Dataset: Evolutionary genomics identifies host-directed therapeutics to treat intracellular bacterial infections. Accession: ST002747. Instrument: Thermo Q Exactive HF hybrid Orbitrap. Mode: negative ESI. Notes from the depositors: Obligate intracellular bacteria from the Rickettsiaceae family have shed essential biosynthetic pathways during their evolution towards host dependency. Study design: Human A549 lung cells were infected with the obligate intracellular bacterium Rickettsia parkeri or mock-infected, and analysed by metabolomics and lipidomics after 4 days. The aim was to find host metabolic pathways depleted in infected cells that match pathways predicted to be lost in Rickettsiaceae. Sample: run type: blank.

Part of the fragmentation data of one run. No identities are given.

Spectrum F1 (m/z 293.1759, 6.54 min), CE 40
221.1541 -> I=100
293.1779 -> I=77
236.1054 -> I=77
193.1590 -> I=67
220.1458 -> I=58
96.9592 -> I=30
136.0887 -> I=23
192.1152 -> I=21
249.1851 -> I=17
190.1006 -> I=9
91.8759 -> I=9
73.9111 -> I=7

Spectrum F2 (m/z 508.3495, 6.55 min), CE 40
61.9874 -> I=100
301.8029 -> I=53
88.9261 -> I=28
125.9816 -> I=27
115.0598 -> I=25
443.3394 -> I=25
166.0190 -> I=24
62.9565 -> I=23

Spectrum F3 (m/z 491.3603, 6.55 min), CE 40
301.7860 -> I=100
295.4929 -> I=49
92.8460 -> I=45
75.2880 -> I=41
444.9463 -> I=41
110.7682 -> I=41
185.2046 -> I=40
51.4742 -> I=40
72.8472 -> I=38

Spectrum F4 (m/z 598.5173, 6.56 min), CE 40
61.9869 -> I=100
301.7815 -> I=23
301.8195 -> I=13
135.1174 -> I=12
249.0803 -> I=12
272.1847 -> I=11

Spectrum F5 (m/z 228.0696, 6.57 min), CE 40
228.0695 -> I=100
156.0115 -> I=99
140.9999 -> I=25
92.0491 -> I=22
93.0337 -> I=15
114.8556 -> I=10

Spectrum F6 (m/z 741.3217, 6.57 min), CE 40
61.9871 -> I=100
680.5870 -> I=15
301.8024 -> I=14
68.5173 -> I=11
141.4421 -> I=11
54.7360 -> I=11

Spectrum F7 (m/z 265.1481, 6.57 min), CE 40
96.9589 -> I=100
265.1480 -> I=95
136.8890 -> I=6

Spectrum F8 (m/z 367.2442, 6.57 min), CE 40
301.7852 -> I=100
320.7054 -> I=57
202.9883 -> I=52

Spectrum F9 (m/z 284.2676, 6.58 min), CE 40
284.2675 -> I=100
221.2875 -> I=4
237.7054 -> I=4
215.9361 -> I=4
82.7393 -> I=4
53.2546 -> I=4

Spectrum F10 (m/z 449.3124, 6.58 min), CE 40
133.9592 -> I=100
370.0406 -> I=91
291.7444 -> I=90
89.0823 -> I=90
404.6913 -> I=89
126.0290 -> I=77

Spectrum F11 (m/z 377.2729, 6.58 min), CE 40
301.7869 -> I=100
301.8217 -> I=40
80.6230 -> I=31
321.4507 -> I=31
222.0187 -> I=29
170.3357 -> I=28
132.1856 -> I=28
63.7632 -> I=26
122.4824 -> I=26
50.5029 -> I=26
52.8546 -> I=26
140.6314 -> I=25
83.3730 -> I=24
143.6857 -> I=24

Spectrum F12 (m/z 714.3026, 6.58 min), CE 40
301.8015 -> I=100
92.1082 -> I=71
114.9856 -> I=69
585.5231 -> I=63

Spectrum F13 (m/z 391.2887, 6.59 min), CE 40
59.0125 -> I=100
331.2678 -> I=3

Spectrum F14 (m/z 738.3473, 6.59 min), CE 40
59.0125 -> I=100
301.7903 -> I=17
505.8114 -> I=7
480.2266 -> I=7
239.7348 -> I=7
165.0524 -> I=7
215.7746 -> I=7
307.7524 -> I=7
199.1909 -> I=7
68.0191 -> I=6
59.0533 -> I=6

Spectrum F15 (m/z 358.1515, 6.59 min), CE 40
59.0126 -> I=100
184.0427 -> I=82
301.7806 -> I=49
83.1091 -> I=37
309.9250 -> I=36

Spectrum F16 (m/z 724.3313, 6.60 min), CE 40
535.5756 -> I=100
638.9283 -> I=95
489.2094 -> I=91
109.1075 -> I=90

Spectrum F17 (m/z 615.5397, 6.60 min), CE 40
283.2643 -> I=100
301.8087 -> I=7
301.7755 -> I=6
131.0731 -> I=5

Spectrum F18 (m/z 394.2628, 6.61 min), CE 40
61.9870 -> I=100
59.0126 -> I=27
301.7822 -> I=25
64.9420 -> I=15
65.9253 -> I=14
190.8074 -> I=13

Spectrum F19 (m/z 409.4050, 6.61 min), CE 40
409.4048 -> I=100
391.2356 -> I=31
301.7766 -> I=12
55.0633 -> I=4
144.8381 -> I=4
209.1248 -> I=3
332.2971 -> I=3
250.2236 -> I=3

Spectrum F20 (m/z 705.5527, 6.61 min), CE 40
645.5295 -> I=100
627.5206 -> I=90
59.0127 -> I=28
301.7754 -> I=17
301.8075 -> I=16
391.2375 -> I=14
61.9874 -> I=12
415.8805 -> I=12
65.8896 -> I=10

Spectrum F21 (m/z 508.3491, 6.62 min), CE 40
61.9870 -> I=100
301.7999 -> I=25
203.8952 -> I=19
98.0177 -> I=18
73.1054 -> I=18
53.8935 -> I=18
66.9899 -> I=16

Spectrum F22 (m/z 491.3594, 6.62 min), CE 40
301.7822 -> I=100
129.6772 -> I=50
215.9516 -> I=49
88.7649 -> I=49
59.0128 -> I=47
50.8213 -> I=46
114.2239 -> I=42

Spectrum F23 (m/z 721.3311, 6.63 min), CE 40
301.8073 -> I=100
301.7645 -> I=54
522.6012 -> I=30
234.9020 -> I=26

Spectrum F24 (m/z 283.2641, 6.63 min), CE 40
283.2640 -> I=100
59.0126 -> I=1

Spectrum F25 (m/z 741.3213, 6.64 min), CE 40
61.9870 -> I=100
301.8033 -> I=4

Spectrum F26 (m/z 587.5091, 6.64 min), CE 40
255.2328 -> I=100
301.7787 -> I=11
314.0446 -> I=7
61.9872 -> I=6

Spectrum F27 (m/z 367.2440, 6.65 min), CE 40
301.7821 -> I=100
202.9865 -> I=57
238.2240 -> I=38
217.0038 -> I=36
323.3115 -> I=34
168.9201 -> I=33
208.1890 -> I=33
51.9022 -> I=28

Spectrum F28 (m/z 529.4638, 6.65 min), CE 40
529.4629 -> I=100
231.1577 -> I=16
198.9183 -> I=13
207.9765 -> I=13
220.9445 -> I=13

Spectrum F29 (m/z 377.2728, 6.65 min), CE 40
301.7982 -> I=100
100.5833 -> I=70
295.1833 -> I=70
150.2527 -> I=66
128.6121 -> I=65
142.2321 -> I=61
120.4323 -> I=60

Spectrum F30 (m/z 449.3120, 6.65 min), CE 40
301.7824 -> I=100
202.9871 -> I=61
53.8986 -> I=57
430.1690 -> I=57
406.1272 -> I=51
199.0209 -> I=51
205.1823 -> I=49
75.9329 -> I=47

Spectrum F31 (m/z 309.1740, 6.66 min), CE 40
309.1742 -> I=100
96.9589 -> I=79
223.7853 -> I=5
129.0052 -> I=5
154.8345 -> I=4

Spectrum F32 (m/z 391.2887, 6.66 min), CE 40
59.0125 -> I=100
331.2681 -> I=2
301.7704 -> I=2

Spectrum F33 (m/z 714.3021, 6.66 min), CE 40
301.7790 -> I=100
378.9286 -> I=83
89.9836 -> I=82
313.1585 -> I=81
682.9731 -> I=79
301.8129 -> I=77
572.5472 -> I=73
275.3145 -> I=63

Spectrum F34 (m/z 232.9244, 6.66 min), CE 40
214.9135 -> I=100
232.9243 -> I=53
59.0124 -> I=3

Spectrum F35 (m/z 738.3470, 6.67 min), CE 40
59.0126 -> I=100
301.8059 -> I=4

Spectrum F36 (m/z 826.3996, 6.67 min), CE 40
59.0125 -> I=100
301.7866 -> I=25
664.8713 -> I=17
185.0014 -> I=15
167.1726 -> I=14
62.0567 -> I=14
139.9355 -> I=14
200.9947 -> I=12

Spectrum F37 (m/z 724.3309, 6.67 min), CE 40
301.7888 -> I=100
341.1557 -> I=73
482.6573 -> I=71
536.5342 -> I=66
136.9567 -> I=65
70.0500 -> I=62
81.0696 -> I=62

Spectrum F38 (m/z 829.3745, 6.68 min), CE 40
61.9871 -> I=100
818.5876 -> I=5
515.8071 -> I=4
90.9817 -> I=4
76.8812 -> I=4

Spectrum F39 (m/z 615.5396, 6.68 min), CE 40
283.2656 -> I=100
301.7933 -> I=40
285.8370 -> I=15
182.1884 -> I=15
102.9300 -> I=14
68.9824 -> I=12

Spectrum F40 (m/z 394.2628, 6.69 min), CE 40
61.9871 -> I=100
59.0125 -> I=20
301.7774 -> I=20
97.9564 -> I=16
102.0755 -> I=16
130.8447 -> I=16
79.0813 -> I=16

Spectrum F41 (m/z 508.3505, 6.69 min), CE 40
61.9872 -> I=100
301.7812 -> I=75
117.9739 -> I=24
232.8405 -> I=21
502.3842 -> I=21
401.4677 -> I=21
407.4329 -> I=20
112.0288 -> I=19
73.9354 -> I=19
93.1104 -> I=18
81.8729 -> I=17
234.8471 -> I=16

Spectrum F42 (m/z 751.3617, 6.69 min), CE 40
61.9871 -> I=100
301.7982 -> I=11
570.7318 -> I=7
191.8225 -> I=6
159.0242 -> I=5
306.0160 -> I=5

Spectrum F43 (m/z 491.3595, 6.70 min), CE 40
301.7776 -> I=100
257.6169 -> I=71
182.4194 -> I=64
197.6723 -> I=64
59.3212 -> I=63
361.5612 -> I=61
52.2698 -> I=61
119.8330 -> I=58

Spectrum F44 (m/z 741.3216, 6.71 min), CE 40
61.9870 -> I=100
301.8025 -> I=4
492.5038 -> I=3
301.7692 -> I=2
585.3857 -> I=2
155.0000 -> I=2
108.9803 -> I=2
114.9274 -> I=2

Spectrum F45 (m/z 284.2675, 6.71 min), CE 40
284.2677 -> I=100
260.9787 -> I=5
61.9313 -> I=4
69.0956 -> I=4

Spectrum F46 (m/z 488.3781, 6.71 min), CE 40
367.3562 -> I=100
301.7717 -> I=24
301.8077 -> I=21
61.9874 -> I=20

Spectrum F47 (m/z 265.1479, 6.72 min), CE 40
96.9589 -> I=100
265.1478 -> I=85
216.8112 -> I=5
88.0150 -> I=4

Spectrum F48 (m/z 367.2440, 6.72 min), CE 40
301.7969 -> I=100
266.7299 -> I=65
70.9103 -> I=61
202.9876 -> I=59
97.0467 -> I=57

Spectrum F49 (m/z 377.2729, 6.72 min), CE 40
301.7829 -> I=100
86.0247 -> I=65
230.0567 -> I=57
189.2075 -> I=54

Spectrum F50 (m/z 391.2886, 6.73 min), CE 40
59.0126 -> I=100
301.8089 -> I=2

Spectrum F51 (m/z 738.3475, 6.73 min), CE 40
59.0125 -> I=100
301.7827 -> I=18
407.7382 -> I=12
648.7437 -> I=12
331.9881 -> I=11
429.0348 -> I=11
256.7548 -> I=10
241.7567 -> I=10
293.3616 -> I=10

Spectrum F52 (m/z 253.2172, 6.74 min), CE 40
253.2171 -> I=100
227.8791 -> I=1

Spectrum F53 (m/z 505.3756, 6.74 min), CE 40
59.0126 -> I=100
445.3554 -> I=11
301.7803 -> I=11
297.0756 -> I=8
125.0432 -> I=8

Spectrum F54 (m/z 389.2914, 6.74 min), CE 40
59.0126 -> I=100
301.8063 -> I=81
301.7647 -> I=42
114.9536 -> I=23

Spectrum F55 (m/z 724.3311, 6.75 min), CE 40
301.7788 -> I=100
169.9764 -> I=78
263.9914 -> I=76
338.9218 -> I=76
142.0667 -> I=70
66.0942 -> I=69

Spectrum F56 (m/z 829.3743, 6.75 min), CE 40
61.9871 -> I=100
301.7845 -> I=13
179.1956 -> I=8
95.2659 -> I=7
192.3239 -> I=7

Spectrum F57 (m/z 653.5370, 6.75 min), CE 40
59.0127 -> I=100
301.7979 -> I=48
524.1321 -> I=37
568.7402 -> I=31
587.7529 -> I=31

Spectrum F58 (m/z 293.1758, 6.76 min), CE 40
221.1539 -> I=100
293.1779 -> I=73
236.1048 -> I=70
220.1470 -> I=62
193.1597 -> I=50
96.9589 -> I=39
136.0887 -> I=23
192.1155 -> I=21
249.1864 -> I=17
274.8805 -> I=16

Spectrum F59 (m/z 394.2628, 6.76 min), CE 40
61.9870 -> I=100
301.7912 -> I=28
185.9716 -> I=18
381.9904 -> I=18
207.8403 -> I=18
94.0473 -> I=17
161.0783 -> I=16

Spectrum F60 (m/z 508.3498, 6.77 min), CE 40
61.9872 -> I=100
301.7829 -> I=33
58.7037 -> I=27
76.3766 -> I=22
102.0160 -> I=21
